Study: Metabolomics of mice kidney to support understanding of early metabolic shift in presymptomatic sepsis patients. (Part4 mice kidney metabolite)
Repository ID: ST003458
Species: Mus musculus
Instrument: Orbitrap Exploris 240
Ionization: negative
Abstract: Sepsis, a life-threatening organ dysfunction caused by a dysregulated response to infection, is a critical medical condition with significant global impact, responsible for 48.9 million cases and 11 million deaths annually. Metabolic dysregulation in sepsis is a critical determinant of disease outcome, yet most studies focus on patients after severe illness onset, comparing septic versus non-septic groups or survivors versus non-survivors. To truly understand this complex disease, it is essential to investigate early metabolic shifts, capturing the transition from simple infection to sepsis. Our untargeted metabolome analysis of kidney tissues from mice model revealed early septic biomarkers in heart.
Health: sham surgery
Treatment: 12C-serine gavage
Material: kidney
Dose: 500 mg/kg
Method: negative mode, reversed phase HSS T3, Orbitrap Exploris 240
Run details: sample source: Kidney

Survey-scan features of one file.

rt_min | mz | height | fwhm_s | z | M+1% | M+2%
5.95 | 331.081 | 5.7e4 | 3 | - | - | -
5.95 | 826.935 | 5.6e4 | 3 | - | - | -
5.95 | 386.205 | 5.3e4 | 3 | - | - | -
5.95 | 286.177 | 5.1e4 | 2 | - | - | -
5.96 | 372.944 | 1.7e5 | 3 | - | - | -
5.96 | 248.079 | 1.3e5 | 3 | - | - | -
5.96 | 294.084 | 1.2e5 | 3 | - | - | -
5.96 | 382.972 | 1.2e5 | 3 | - | - | -
5.96 | 374.941 | 1.0e5 | 3 | - | - | -
5.96 | 393.001 | 8.5e4 | 3 | - | - | -
5.96 | 362.071 | 5.8e4 | 3 | - | - | -
5.96 | 134.047 | 5.8e4 | 3 | - | - | -
5.96 | 422.194 | 5.2e4 | 3 | - | - | -
5.98 | 678.278 | 1.5e5 | 3 | - | - | -
5.98 | 332.146 | 1.2e5 | 3 | - | - | -
5.98 | 383.995 | 6.5e4 | 3 | - | - | -
5.99 | 641.346 | 3.3e5 | 3 | 2 | 63 | -
5.99 | 330.204 | 1.8e5 | 3 | - | - | -
5.99 | 241.119 | 1.4e5 | 3 | - | - | -
5.99 | 373.123 | 1.1e5 | 3 | - | - | -
5.99 | 358.047 | 1.0e5 | 3 | - | - | -
5.99 | 281.112 | 9.7e4 | 3 | - | - | -
5.99 | 313.049 | 9.5e4 | 3 | - | - | -
5.99 | 348.018 | 8.4e4 | 3 | - | - | -
6.00 | 257.913 | 7.5e4 | 23 | - | - | -
6.00 | 974.000 | 6.5e4 | 3 | - | - | -
6.00 | 868.413 | 6.5e4 | 3 | 2 | 117 | -
6.02 | 130.087 | 1.4e5 | 3 | - | - | -
6.02 | 230.997 | 1.3e5 | 3 | - | - | -
6.02 | 359.107 | 7.4e4 | 3 | - | - | -
6.02 | 344.031 | 7.4e4 | 3 | - | - | -
6.02 | 471.207 | 7.4e4 | 3 | - | - | -
6.02 | 267.096 | 6.9e4 | 3 | - | - | -
6.02 | 947.507 | 6.1e4 | 4 | - | - | -
6.02 | 345.039 | 5.5e4 | 3 | - | - | -
6.03 | 300.193 | 1.6e5 | 3 | 1 | 19 | -
6.03 | 414.186 | 6.3e4 | 4 | - | - | -
6.03 | 651.781 | 5.5e4 | 3 | - | - | -
6.04 | 319.984 | 1.8e5 | 3 | - | - | -
6.04 | 371.230 | 1.3e5 | 3 | - | - | -
6.04 | 309.955 | 1.2e5 | 3 | - | - | -
6.04 | 264.957 | 1.2e5 | 3 | - | - | -
6.04 | 254.928 | 1.1e5 | 3 | - | - | -
6.04 | 274.986 | 8.9e4 | 3 | - | - | -
6.04 | 193.877 | 8.8e4 | 23 | - | - | -
6.04 | 256.926 | 6.7e4 | 3 | - | - | -
6.04 | 315.167 | 6.0e4 | 3 | - | - | -
6.04 | 306.004 | 4.9e4 | 3 | - | - | -
6.05 | 408.077 | 2.1e5 | 3 | - | - | -
6.05 | 601.311 | 1.7e5 | 3 | 1 | 31 | -
6.05 | 321.985 | 9.8e4 | 3 | - | - | -
6.05 | 449.252 | 8.9e4 | 2 | - | - | -
6.05 | 373.173 | 6.1e4 | 3 | - | - | -
6.05 | 332.014 | 6.0e4 | 3 | - | - | -
6.05 | 318.167 | 6.0e4 | 3 | - | - | -
6.05 | 357.961 | 4.8e4 | 3 | - | - | -
6.06 | 584.758 | 1.7e5 | 3 | 2 | 48 | -
6.06 | 817.433 | 1.3e5 | 3 | - | - | -
6.06 | 350.021 | 1.3e5 | 3 | - | - | -
6.06 | 339.992 | 1.3e5 | 3 | - | - | -
6.06 | 407.144 | 1.1e5 | 3 | - | - | -
6.06 | 438.073 | 1.1e5 | 3 | - | - | -
6.06 | 375.969 | 1.0e5 | 3 | - | - | -
6.06 | 473.187 | 7.7e4 | 3 | - | - | -
6.06 | 422.192 | 6.5e4 | 4 | - | - | -
6.06 | 428.045 | 6.2e4 | 3 | - | - | -
6.06 | 418.016 | 5.3e4 | 3 | - | - | -
6.06 | 820.722 | 5.2e4 | 4 | - | - | -
6.06 | 377.965 | 4.8e4 | 3 | - | - | -
6.08 | 467.263 | 3.0e5 | 3 | 1 | 22 | -
6.08 | 171.012 | 1.4e5 | 3 | - | - | -
6.08 | 448.137 | 5.9e4 | 4 | - | - | -
6.09 | 334.144 | 1.9e5 | 3 | - | - | -
6.09 | 423.037 | 1.0e5 | 3 | - | - | -
6.09 | 302.136 | 9.2e4 | 3 | - | - | -
6.09 | 261.007 | 4.8e4 | 3 | - | - | -
6.10 | 302.172 | 1.8e5 | 3 | - | - | -
6.10 | 582.290 | 7.9e4 | 3 | - | - | -
6.10 | 318.149 | 4.8e4 | 3 | - | - | -
6.11 | 444.196 | 2.8e5 | 3 | 1 | 18 | -
6.11 | 455.068 | 1.3e5 | 3 | - | - | -
6.11 | 548.208 | 1.1e5 | 2 | - | - | -
6.11 | 357.251 | 1.0e5 | 3 | - | - | -
6.11 | 505.231 | 6.8e4 | 3 | - | - | -
6.11 | 387.189 | 6.3e4 | 3 | - | - | -
6.11 | 377.027 | 6.1e4 | 4 | - | - | -
6.11 | 442.066 | 5.5e4 | 3 | - | - | -
6.11 | 331.081 | 5.0e4 | 5 | - | - | -
6.11 | 602.262 | 4.5e4 | 3 | - | - | -
6.12 | 599.316 | 6.7e4 | 3 | - | - | -
6.12 | 328.073 | 6.4e4 | 5 | - | - | -
6.12 | 345.125 | 4.8e4 | 5 | - | - | -
6.13 | 406.050 | 2.9e5 | 3 | - | - | -
6.13 | 396.021 | 1.8e5 | 3 | - | - | -
6.13 | 402.149 | 1.6e5 | 3 | - | - | -
6.13 | 385.992 | 1.2e5 | 3 | - | - | -
6.13 | 315.117 | 1.0e5 | 5 | - | - | -
6.13 | 329.183 | 8.3e4 | 3 | - | - | -
6.13 | 320.162 | 7.4e4 | 3 | - | - | -
6.13 | 366.015 | 7.3e4 | 3 | - | - | -
6.13 | 394.198 | 6.1e4 | 3 | - | - | -
6.13 | 163.929 | 5.3e4 | 49 | - | - | -
6.14 | 408.178 | 1.9e5 | 3 | 1 | 18 | -
6.14 | 274.120 | 1.4e5 | 3 | - | - | -
6.14 | 375.120 | 9.4e4 | 3 | - | - | -
6.14 | 491.291 | 5.1e4 | 3 | - | - | -
6.14 | 614.352 | 4.9e4 | 3 | - | - | -
6.14 | 237.101 | 4.5e4 | 4 | - | - | -
6.15 | 349.013 | 3.2e5 | 3 | 1 | 15 | -
6.15 | 227.140 | 2.4e5 | 16 | 1 | 15 | -
6.15 | 300.193 | 1.7e5 | 3 | - | - | -
6.15 | 260.104 | 1.7e5 | 3 | - | - | -
6.15 | 532.163 | 1.4e5 | 3 | - | - | -
6.15 | 188.093 | 1.2e5 | 3 | - | - | -
6.15 | 485.225 | 1.2e5 | 3 | 1 | 25 | -
6.15 | 271.070 | 1.1e5 | 3 | - | - | -
6.15 | 337.976 | 1.1e5 | 3 | - | - | -
6.15 | 875.421 | 9.7e4 | 3 | - | - | -
6.15 | 394.010 | 9.5e4 | 3 | - | - | -
6.15 | 414.186 | 9.1e4 | 3 | - | - | -
6.15 | 286.177 | 9.1e4 | 3 | - | - | -
6.15 | 875.864 | 8.9e4 | 3 | 2 | 86 | -
6.15 | 506.943 | 7.3e4 | 3 | - | - | -
6.15 | 417.000 | 6.7e4 | 3 | - | - | -
6.15 | 349.868 | 6.5e4 | 84 | - | - | -
6.15 | 494.943 | 5.7e4 | 3 | - | - | -
6.15 | 350.172 | 4.6e4 | 4 | - | - | -
6.16 | 459.319 | 2.7e5 | 2 | 1 | 30 | -
6.16 | 642.322 | 1.9e5 | 3 | 1 | 30 | -
6.16 | 385.257 | 1.7e5 | 3 | - | - | -
6.16 | 318.167 | 1.5e5 | 3 | - | - | -
6.16 | 366.214 | 1.3e5 | 3 | - | - | -
6.16 | 329.081 | 1.1e5 | 5 | - | - | -
6.16 | 297.143 | 9.4e4 | 5 | - | - | -
6.16 | 145.051 | 9.4e4 | 5 | - | - | -
6.16 | 343.148 | 9.4e4 | 3 | - | - | -
6.16 | 319.052 | 9.2e4 | 5 | - | - | -
6.16 | 558.236 | 8.9e4 | 5 | - | - | -
6.16 | 370.084 | 6.8e4 | 3 | - | - | -
6.16 | 438.073 | 6.5e4 | 3 | - | - | -
6.16 | 471.207 | 5.3e4 | 3 | - | - | -
6.16 | 393.191 | 5.1e4 | 3 | - | - | -
6.16 | 365.130 | 4.7e4 | 5 | - | - | -
6.16 | 407.207 | 4.6e4 | 2 | - | - | -
6.18 | 287.023 | 1.3e5 | 3 | - | - | -
6.18 | 575.305 | 9.8e4 | 4 | - | - | -
6.18 | 669.337 | 7.0e4 | 3 | - | - | -
6.18 | 324.133 | 6.3e4 | 3 | - | - | -
6.18 | 432.160 | 4.6e4 | 3 | - | - | -
6.19 | 509.214 | 2.5e5 | 3 | - | - | -
6.19 | 587.230 | 1.0e5 | 3 | - | - | -
6.19 | 142.051 | 8.5e4 | 3 | - | - | -
6.19 | 511.211 | 7.2e4 | 3 | - | - | -
6.19 | 148.044 | 5.9e4 | 3 | - | - | -
6.19 | 334.977 | 4.9e4 | 3 | - | - | -
6.20 | 370.002 | 3.5e5 | 3 | 1 | 15 | 30
6.20 | 275.023 | 2.4e5 | 3 | - | - | -
6.20 | 389.984 | 2.2e5 | 3 | - | - | -
6.20 | 359.974 | 1.8e5 | 3 | - | - | -
6.20 | 117.056 | 1.7e5 | 3 | - | - | -
6.20 | 333.107 | 1.3e5 | 3 | - | - | -
6.20 | 391.981 | 1.2e5 | 3 | - | - | -
6.20 | 361.971 | 1.2e5 | 3 | - | - | -
6.20 | 335.034 | 1.0e5 | 3 | - | - | -
6.20 | 360.982 | 9.9e4 | 3 | - | - | -
6.20 | 303.096 | 9.5e4 | 3 | - | - | -
6.20 | 197.043 | 8.3e4 | 3 | - | - | -
6.20 | 338.149 | 8.3e4 | 5 | - | - | -
6.20 | 325.005 | 8.2e4 | 3 | - | - | -
6.20 | 672.348 | 8.1e4 | 3 | - | - | -
6.20 | 416.165 | 8.0e4 | 5 | - | - | -
6.20 | 362.978 | 6.7e4 | 3 | - | - | -
6.20 | 269.984 | 6.4e4 | 3 | - | - | -
6.20 | 273.978 | 5.2e4 | 3 | - | - | -
6.20 | 220.065 | 5.0e4 | 2 | - | - | -
6.20 | 228.981 | 5.0e4 | 3 | - | - | -
6.20 | 277.935 | 4.8e4 | 3 | - | - | -
6.20 | 337.034 | 4.8e4 | 3 | - | - | -
6.21 | 319.984 | 2.4e5 | 4 | - | - | -
6.21 | 733.387 | 1.9e5 | 3 | 2 | 63 | -
6.21 | 254.928 | 1.7e5 | 3 | - | - | -
6.21 | 274.986 | 1.6e5 | 3 | - | - | -
6.21 | 399.189 | 1.5e5 | 3 | - | - | -
6.21 | 309.955 | 1.2e5 | 3 | - | - | -
6.21 | 259.130 | 1.2e5 | 3 | - | - | -
6.21 | 389.223 | 9.9e4 | 3 | - | - | -
6.21 | 306.004 | 8.5e4 | 4 | - | - | -
6.21 | 256.926 | 8.4e4 | 3 | - | - | -
6.21 | 214.033 | 7.9e4 | 3 | - | - | -
6.21 | 272.162 | 7.8e4 | 3 | - | - | -
6.21 | 215.002 | 6.6e4 | 3 | - | - | -
6.21 | 266.954 | 5.7e4 | 3 | - | - | -
6.21 | 420.916 | 5.7e4 | 3 | - | - | -
6.21 | 218.952 | 5.6e4 | 3 | - | - | -
6.21 | 287.963 | 5.3e4 | 3 | - | - | -
6.21 | 371.230 | 4.9e4 | 5 | - | - | -
6.22 | 470.226 | 1.8e5 | 3 | 1 | 26 | -
6.22 | 392.183 | 1.2e5 | 3 | - | - | -
6.22 | 388.173 | 1.2e5 | 3 | - | - | -
6.22 | 582.362 | 7.9e4 | 3 | - | - | -
